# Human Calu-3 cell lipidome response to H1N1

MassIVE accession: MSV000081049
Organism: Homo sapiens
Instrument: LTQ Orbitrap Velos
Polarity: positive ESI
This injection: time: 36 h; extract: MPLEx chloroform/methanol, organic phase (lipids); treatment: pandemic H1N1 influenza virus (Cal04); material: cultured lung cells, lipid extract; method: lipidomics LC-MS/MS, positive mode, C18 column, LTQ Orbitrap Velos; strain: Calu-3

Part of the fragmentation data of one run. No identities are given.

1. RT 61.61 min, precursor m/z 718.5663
165.9777:9 184.0504:100 185.0471:6 380.9529:6 524.5089:13 577.7521:6 631.6128:10 664.3187:5 700.1713:11

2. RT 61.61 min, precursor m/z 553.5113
297.2676:14 430.2664:16 481.2559:12 496.3923:52 497.3899:100 510.2852:9 511.1927:9 536.0320:21

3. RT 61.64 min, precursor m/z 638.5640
283.2595:100 310.3063:25 311.2894:96 339.2855:17 353.3475:8 354.3564:8 355.3352:5 371.3600:10 372.3620:13 620.6066:6

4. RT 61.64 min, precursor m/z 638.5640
283.2803:52 311.2969:70 328.3903:6 339.3221:100 353.4003:15 354.4028:21 372.4322:9 603.6036:49 620.6479:69 621.5961:70

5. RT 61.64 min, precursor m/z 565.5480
95.0844:41 97.1001:21 99.1160:10 109.1000:31 111.1154:14 113.1311:10 123.1153:23 137.1308:10 157.0968:5 239.2338:22 257.2457:7 267.2670:9 281.2923:32 282.2756:97 297.2740:20 299.3022:51 309.3228:33 310.3061:100 327.3329:45 374.1883:5 455.9837:5 565.5511:75

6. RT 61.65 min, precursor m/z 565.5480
123.1250:14 127.1136:29 137.1832:10 151.0564:12 155.2042:45 165.1458:15 169.2109:38 179.8810:8 183.1608:55 239.1578:30 249.2342:15 253.2756:65 257.2830:28 265.2162:11 267.1578:7 281.2981:18 291.3352:57 297.3589:100 341.3857:7 377.4026:10 519.3302:11 521.4999:16

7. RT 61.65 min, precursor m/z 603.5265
93.0689:8 95.0845:48 97.1001:28 99.0793:3 107.0844:10 109.1000:36 111.0792:3 111.1156:13 121.0998:30 123.1154:15 135.1152:32 137.1309:6 139.1102:3 149.1306:16 151.1462:5 163.1461:8 165.1618:5 177.1615:4 247.2389:15 265.2494:35 339.2847:3 603.5266:100

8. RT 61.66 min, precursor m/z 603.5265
149.1346:11 163.1337:6 209.1892:5 247.2748:21 248.2073:7 252.2707:4 265.1938:100 266.2646:6 267.2975:4 303.3500:5 321.3198:28 323.3327:5 337.4163:7 339.3505:30 479.3664:4 505.5914:4 511.8185:5 529.5314:25 547.6043:7 585.6583:19 586.4548:5

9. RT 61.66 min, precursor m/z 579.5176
93.0688:15 95.0845:100 96.0878:30 97.1001:40 98.1034:13 107.0843:16 109.1000:61 110.1033:20 111.1155:13 121.0998:33 122.1031:13 123.1154:25 124.1188:12 135.1152:27 136.1186:13 137.1307:8 149.1305:13 150.1337:8 151.1460:5 265.2494:5 266.2531:6 579.5166:13

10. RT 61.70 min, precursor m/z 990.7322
388.0616:17 425.1224:8 426.0541:9 451.3869:11 550.5237:10 580.5641:8 648.7076:24 664.5952:9 666.6989:12 796.8983:10 828.8556:11 835.7970:7 878.8264:8 888.7269:8 917.2643:13 932.5936:17 934.7629:27 945.9385:8 946.7186:13 964.7389:43 972.6996:100 990.7378:31

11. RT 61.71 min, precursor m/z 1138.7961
356.2926:15 390.0111:12 397.2649:5 498.3621:31 574.1006:7 633.9553:8 634.8164:10 774.9680:15 796.3167:19 840.7448:8 881.8097:16 884.9631:10 1009.2661:11 1028.4767:7 1039.8472:12 1048.8109:21 1060.6797:7 1079.8676:9 1094.7689:7 1102.7640:11 1120.8396:100 1121.5503:29

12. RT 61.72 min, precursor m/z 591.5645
93.0688:23 95.0845:100 97.0638:7 97.1002:94 107.0843:18 109.1000:70 111.0790:9 111.1156:35 121.0997:48 123.1159:28 135.1151:41 137.1305:10 138.0859:7 149.1305:28 163.1458:13 170.1367:7 192.1445:6 216.8195:7 275.2716:11 282.2744:10 299.0218:9 327.0504:10

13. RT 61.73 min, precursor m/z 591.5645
141.1330:27 155.1737:19 169.1255:24 177.1145:22 183.2203:14 219.1634:15 247.3083:23 253.2453:18 263.2378:15 281.2990:90 282.2964:25 289.3166:17 293.2623:32 307.3323:15 309.1994:100 310.2904:19 317.3250:16 321.2537:16 327.1064:18 349.4101:31 562.3710:14 572.4600:16

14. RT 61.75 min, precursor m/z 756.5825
95.0845:10 97.1001:6 109.0999:7 121.0997:5 123.1153:5 135.1151:5 266.2808:7 337.2696:25 339.2850:14 364.2568:18 365.3006:46 367.3160:32 390.2723:6 392.2880:8 393.3317:100 420.3185:5

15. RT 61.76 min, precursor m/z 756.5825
266.3229:5 339.3950:4 364.2512:100 365.3199:23 367.3661:5 390.2931:40 392.3066:54 393.3235:40 418.2624:16 420.3292:24 738.6653:44 739.6783:6

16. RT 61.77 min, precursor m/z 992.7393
329.8868:10 388.0623:29 389.1070:25 390.0721:8 404.3378:11 511.3253:7 547.2880:9 558.4670:12 668.9943:11 709.6017:10 725.3022:7 735.8643:7 739.5690:12 809.5388:8 863.6212:11 884.5526:14 902.6001:13 933.6212:100 934.9075:23 948.7347:9 973.9071:21 974.9055:13

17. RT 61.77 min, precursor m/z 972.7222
252.2656:20 264.2654:100 282.2757:10 384.3790:4 618.6107:5 630.6105:21 632.6262:8 648.6205:6

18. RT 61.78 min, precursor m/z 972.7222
264.2540:4 618.6454:7 630.6503:100 632.6470:12 648.6528:83 792.6792:6 810.6638:33

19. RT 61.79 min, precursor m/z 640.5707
264.2411:28 283.3004:24 284.2068:25 311.2775:17 312.2826:30 355.7363:5 457.2859:16 496.5786:6 540.5805:19 548.0003:15 612.5245:17 619.2130:12 622.7499:100

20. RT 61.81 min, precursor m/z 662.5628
91.0530:5 95.0842:13 105.0684:5 109.0998:9 117.0681:5 119.0841:6 121.0994:7 133.0991:8 171.1152:5 184.0703:8 185.1284:6 189.1621:4 203.1766:16 269.2236:17 287.2328:14 341.3006:100 361.2673:16 575.8885:4

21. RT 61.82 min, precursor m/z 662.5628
269.2874:11 287.1963:17 341.2460:97 361.3359:11 627.5767:19 644.5382:9 645.5508:100

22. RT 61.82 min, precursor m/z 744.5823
184.0712:100 339.2855:12 367.3165:13 603.5270:5

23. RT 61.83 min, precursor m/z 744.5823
184.0168:100 433.3790:4 461.4231:7 504.4231:5 687.3126:4 726.7052:13 732.7191:10

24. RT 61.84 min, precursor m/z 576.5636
252.2655:11 264.2652:100 282.2755:19 576.5593:5

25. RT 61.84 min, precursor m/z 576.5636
221.1599:4 247.2274:7 264.3278:93 282.3515:10 292.2298:10 312.2266:10 546.6691:14 558.6332:100 559.6144:18

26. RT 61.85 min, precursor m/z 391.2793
293.3100:100 299.2823:8 317.2784:8 373.2213:8

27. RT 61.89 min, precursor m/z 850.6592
184.0564:100 510.2899:11 564.4951:6 791.6066:9 842.2289:9

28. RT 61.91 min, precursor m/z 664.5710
179.9426:4 265.2206:14 267.1105:6 300.2029:4 309.3824:16 311.3497:28 314.2224:10 370.4135:11 424.3763:20 552.6956:21 567.0762:4 604.4713:7 605.1334:5 608.3745:100 610.4821:4 616.4747:11 628.5750:23 646.7190:78 647.4286:10

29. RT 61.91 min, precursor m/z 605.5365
93.0688:12 95.0845:77 96.0878:13 97.1001:37 98.1034:8 107.0843:12 109.1000:49 110.1033:10 111.1156:20 121.0998:39 122.1030:10 123.1154:22 135.1152:38 136.1185:12 137.1308:10 149.1307:20 151.1462:7 247.2391:13 248.2422:7 265.2495:23 266.2528:15 605.5386:100

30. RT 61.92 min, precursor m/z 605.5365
135.0632:9 137.1347:8 149.1393:5 151.1839:7 163.0716:4 247.2804:21 249.2888:6 265.2068:100 266.2873:20 267.2784:29 285.2445:4 321.2325:14 322.2882:7 340.3402:6 341.3748:6 531.4902:30 549.3929:9

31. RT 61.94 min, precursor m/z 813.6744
184.0195:100 185.1076:11 755.5897:4 796.7589:27

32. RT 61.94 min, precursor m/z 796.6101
604.7001:6 616.6210:100 618.6127:11 634.6189:43 737.5518:29

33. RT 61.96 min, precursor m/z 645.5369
91.0531:24 95.0844:50 109.0998:30 119.0840:53 121.0996:35 133.0994:49 147.1149:23 161.1303:27 171.1146:29 175.1458:46 185.1298:28 189.1611:61 190.1642:30 199.1452:22 203.1765:75 204.1799:42 269.2228:63 270.2261:63 287.2331:100 288.2362:91 341.3011:43 342.3044:46

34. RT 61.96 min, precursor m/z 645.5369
203.2329:8 204.1703:12 259.2047:7 264.2946:8 269.3188:18 270.2828:13 287.1874:78 288.2230:57 341.2955:32 361.3077:14 362.3173:18 554.3506:4 616.8724:14 628.6025:100 629.7223:6

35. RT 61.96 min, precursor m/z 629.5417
95.0845:7 109.1000:6 121.0998:6 131.0840:7 133.0997:6 145.0995:7 159.1150:7 161.1306:5 173.1305:9 175.1460:6 187.1458:8 201.1612:21 203.1768:7 215.1767:18 229.1924:5 287.2336:5 295.2386:22 313.2489:100 331.2592:11 387.2850:28 389.3006:7 629.5421:69

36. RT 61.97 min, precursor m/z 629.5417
173.1128:10 263.2873:11 265.2970:13 269.2179:17 270.2900:14 281.3090:10 341.3956:51 342.3117:42 343.2835:54 345.3380:15 370.3108:14 377.2515:100 379.4430:14 395.4650:19 427.7283:10 537.5965:24 555.5002:20 572.5460:12 573.6419:18 611.5739:66 620.5432:15 621.3128:14

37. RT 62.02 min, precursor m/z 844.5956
184.1051:23 239.7782:7 374.8435:4 413.1780:5 430.0760:17 506.3637:14 534.8713:4 546.2734:7 564.4529:8 587.9122:6 657.7233:18 675.4969:10 707.4612:9 757.5410:14 785.6519:100 788.6117:14 801.6437:45 810.6941:7 819.7081:9 825.8652:30 827.0355:72

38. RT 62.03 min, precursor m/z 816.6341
183.9909:100 184.9821:21 632.6476:11 799.7954:7

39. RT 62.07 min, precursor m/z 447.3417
149.0213:100 349.3609:45

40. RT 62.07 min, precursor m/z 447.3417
225.1058:100 319.3925:45 348.2838:32 400.8871:23 425.3130:55

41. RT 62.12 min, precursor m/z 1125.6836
843.5002:4 899.5703:43 955.4939:99 1011.5486:100 1067.6443:37

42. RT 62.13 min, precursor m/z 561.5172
91.0535:8 93.0688:21 95.0845:100 97.1001:79 107.0844:13 109.1000:64 111.1156:33 119.0841:10 121.0999:35 123.1155:33 133.0999:10 135.1150:22 137.1308:12 147.1146:12 149.1308:13 161.1299:9 163.1462:13 175.1461:10 245.2228:8 263.2335:28 266.2812:20 312.3225:20

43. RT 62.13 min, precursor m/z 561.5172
131.0575:15 279.2550:100 351.6719:27 364.4428:66 365.2016:41 481.7602:51 506.2114:56 529.2067:37 542.2628:22 552.4340:69 555.3788:42

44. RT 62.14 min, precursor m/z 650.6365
266.2810:20 284.2914:40 302.3018:9 614.6157:6 632.6265:100

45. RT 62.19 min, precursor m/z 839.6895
184.1104:5 513.2972:8 515.4039:15 543.3590:10 549.4608:17 656.6526:35 658.8682:4 715.9886:4 753.6912:5 779.6609:7 780.6344:100

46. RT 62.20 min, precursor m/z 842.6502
184.1068:100 517.1984:4 518.5069:5 550.4789:6 659.8004:7 721.2174:4 731.2742:9 745.1587:6 783.6693:13 787.4022:81 799.6071:4

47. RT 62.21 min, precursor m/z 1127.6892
312.2218:6 317.0433:5 389.0993:4 519.3004:7 760.7765:8 797.4613:9 844.5968:11 845.3783:9 900.4427:16 901.4943:22 941.7273:8 955.7083:10 956.5322:24 957.5144:85 1011.5944:15 1013.5159:100 1067.6970:20 1068.7483:27 1069.7307:48 1092.1174:5 1092.8811:4 1109.9999:25

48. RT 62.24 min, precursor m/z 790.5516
184.0124:100 184.9592:7 605.6303:29

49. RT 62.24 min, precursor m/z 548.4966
107.0480:100 149.0579:51 163.1104:11 184.0711:8 264.2661:5 305.1349:15 306.1380:16

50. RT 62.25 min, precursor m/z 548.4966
515.3885:27 530.1528:100 531.3810:82

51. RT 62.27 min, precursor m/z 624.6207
95.0845:5 266.2807:33 284.2911:57 302.3014:8 340.3530:32 588.5994:9 606.6099:100

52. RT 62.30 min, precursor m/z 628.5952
250.2498:12 262.2495:100 264.2652:27 280.2601:19 282.2756:6

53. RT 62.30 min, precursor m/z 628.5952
262.2234:54 264.2487:14 280.2413:5 598.6468:16 610.6155:100

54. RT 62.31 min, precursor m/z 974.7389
309.3322:14 392.1030:49 546.4362:42 595.8650:14 602.5352:14 618.8626:14 630.6337:62 631.8495:39 632.7540:93 648.7837:21 649.7239:63 650.6238:50 720.5614:13 735.5621:21 772.1412:33 812.8252:43 914.6090:100 933.4285:39 942.9467:35 945.2065:15 956.5730:71 957.9542:15

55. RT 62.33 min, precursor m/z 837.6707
146.9799:24 184.0710:8 632.6260:6 654.6071:100 778.5990:54 837.6736:6

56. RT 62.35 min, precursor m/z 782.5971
95.0844:7 109.1000:6 146.9799:14 184.0710:29 294.3119:11 337.2697:5 363.2848:10 391.3159:100 392.2876:17 393.3317:11 419.3441:5 599.4918:8

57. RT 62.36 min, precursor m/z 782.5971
184.1911:4 390.3380:7 391.3048:26 392.3586:92 419.6669:5 420.4814:8 446.4577:4 577.6047:7 599.6293:14 641.6519:16 723.5269:100 764.7316:39

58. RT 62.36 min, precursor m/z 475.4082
419.3899:100

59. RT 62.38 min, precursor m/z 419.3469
93.1067:5 106.9211:19 109.1024:10 121.1067:21 141.1680:6 148.9912:17 167.1210:9 221.2812:6 322.2597:100 363.1385:6

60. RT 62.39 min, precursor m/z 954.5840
264.3146:75 411.2699:12 490.3567:21 504.3718:16 525.6521:15 600.5548:40 612.6469:76 614.7048:57 630.7419:100 632.8413:19 642.7982:22 698.8048:15 769.8835:12 792.7916:20 796.5758:14 843.0615:15 843.8157:14 851.4050:28 882.8383:21 925.1453:12 935.9075:49 936.9475:30
